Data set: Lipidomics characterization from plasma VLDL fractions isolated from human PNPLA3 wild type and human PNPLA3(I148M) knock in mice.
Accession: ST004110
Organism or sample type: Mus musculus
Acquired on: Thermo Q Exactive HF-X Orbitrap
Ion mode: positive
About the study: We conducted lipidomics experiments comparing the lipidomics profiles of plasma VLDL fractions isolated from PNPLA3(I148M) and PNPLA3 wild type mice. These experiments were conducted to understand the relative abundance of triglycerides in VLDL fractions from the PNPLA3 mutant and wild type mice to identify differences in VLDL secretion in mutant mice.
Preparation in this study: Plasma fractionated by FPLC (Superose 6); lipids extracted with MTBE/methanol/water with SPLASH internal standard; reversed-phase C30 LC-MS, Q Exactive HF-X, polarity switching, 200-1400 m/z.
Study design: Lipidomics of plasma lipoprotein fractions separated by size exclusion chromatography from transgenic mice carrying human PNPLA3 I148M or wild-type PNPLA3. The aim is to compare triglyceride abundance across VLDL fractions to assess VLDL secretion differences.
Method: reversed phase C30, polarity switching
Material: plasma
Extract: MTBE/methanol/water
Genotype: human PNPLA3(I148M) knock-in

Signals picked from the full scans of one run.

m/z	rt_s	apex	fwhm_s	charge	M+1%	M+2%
713.657	1364	2.7e5	243	-	-	-
329.245	1364	2.5e5	10	-	-	-
235.130	1364	2.1e5	32	-	-	-
315.123	1364	2.1e5	5	-	-	-
453.325	1364	1.8e5	21	-	-	-
211.169	1364	1.7e5	16	-	-	-
242.125	1364	1.4e5	6	-	-	-
363.311	1365	3.6e5	20	-	-	-
384.347	1365	2.8e5	48	-	-	-
637.625	1365	2.6e5	184	-	-	-
285.257	1365	2.5e5	4	-	-	-
421.352	1365	2.4e5	145	-	-	-
371.102	1365	2.4e5	8	-	-	-
477.479	1365	2.4e5	107	-	-	-
360.181	1365	2.3e5	6	-	-	-
674.621	1365	2.2e5	11	-	-	-
321.265	1365	2.2e5	20	-	-	-
453.398	1365	2.1e5	68	-	-	-
450.337	1365	2.0e5	3	-	-	-
253.083	1365	2.0e5	4	-	-	-
212.176	1365	1.9e5	29	-	-	-
211.097	1365	1.9e5	9	-	-	-
730.658	1365	1.9e5	10	-	-	-
694.690	1365	1.8e5	35	-	-	-
400.321	1365	1.6e5	9	-	-	-
205.075	1365	1.4e5	9	-	-	-
205.195	1366	3.4e5	6	-	-	-
203.139	1366	3.3e5	140	-	-	-
261.258	1366	3.2e5	5	-	-	-
420.332	1366	2.9e5	10	-	-	-
658.652	1366	2.9e5	5	-	-	-
438.337	1366	2.9e5	4	-	-	-
313.288	1366	2.9e5	5	-	-	-
371.316	1366	2.8e5	10	-	-	-
279.158	1366	2.8e5	10	-	-	-
591.565	1366	2.8e5	62	-	-	-
214.180	1366	2.6e5	53	-	-	-
995.986	1366	2.6e5	3	-	-	-
669.629	1366	2.6e5	29	-	-	-
549.538	1366	2.5e5	203	-	-	-
475.394	1366	2.5e5	33	-	-	-
272.970	1366	2.5e5	222	-	-	-
272.186	1366	2.3e5	31	-	-	-
341.112	1366	2.3e5	142	-	-	-
388.342	1366	2.1e5	6	-	-	-
280.221	1366	2.0e5	5	-	-	-
306.300	1366	2.0e5	6	-	-	-
302.234	1366	1.9e5	11	-	-	-
361.034	1366	1.8e5	13	-	-	-
277.202	1366	1.8e5	15	-	-	-
227.187	1366	1.8e5	10	-	-	-
535.502	1366	1.8e5	12	-	-	-
757.792	1366	1.7e5	18	-	-	-
256.227	1366	1.7e5	6	-	-	-
446.342	1366	1.6e5	9	-	-	-
313.143	1366	1.5e5	7	-	-	-
312.202	1366	1.4e5	9	-	-	-
240.153	1366	1.4e5	9	-	-	-
288.253	1367	3.7e5	32	-	-	-
354.337	1367	3.6e5	22	-	-	-
509.475	1367	3.2e5	11	-	-	-
245.226	1367	3.0e5	5	-	-	-
1154.153	1367	2.8e5	49	-	-	-
686.656	1367	2.6e5	22	-	-	-
533.541	1367	2.6e5	168	-	-	-
313.996	1367	2.5e5	18	-	-	-
537.506	1367	2.5e5	51	-	-	-
481.444	1367	2.5e5	6	-	-	-
283.187	1367	2.4e5	36	-	-	-
1025.990	1367	2.4e5	3	-	-	-
638.628	1367	2.4e5	118	-	-	-
561.572	1367	2.4e5	12	-	-	-
595.524	1367	2.4e5	6	-	-	-
466.406	1367	2.3e5	4	-	-	-
230.175	1367	2.2e5	6	-	-	-
714.659	1367	2.1e5	5	-	-	-
771.672	1367	2.1e5	19	-	-	-
829.800	1367	2.0e5	20	-	-	-
593.569	1367	2.0e5	29	-	-	-
619.596	1367	2.0e5	13	-	-	-
617.635	1367	2.0e5	11	-	-	-
522.509	1367	2.0e5	19	-	-	-
216.146	1367	2.0e5	6	-	-	-
235.242	1367	1.9e5	4	-	-	-
310.310	1367	1.8e5	5	-	-	-
440.385	1367	1.8e5	13	-	-	-
469.393	1367	1.7e5	7	-	-	-
1013.995	1367	1.6e5	10	-	-	-
666.602	1367	1.6e5	19	-	-	-
215.139	1367	1.5e5	8	-	-	-
610.596	1367	1.4e5	7	-	-	-
438.228	1368	2.8e5	224	-	-	-
213.087	1368	2.6e5	69	-	-	-
248.187	1368	2.0e5	133	-	-	-
600.469	1368	1.8e5	20	-	-	-
605.602	1368	1.5e5	13	-	-	-
663.642	1368	1.4e5	11	-	-	-
336.326	1369	3.6e5	77	-	-	-
510.405	1369	3.6e5	23	-	-	-
791.690	1369	2.4e5	51	-	-	-
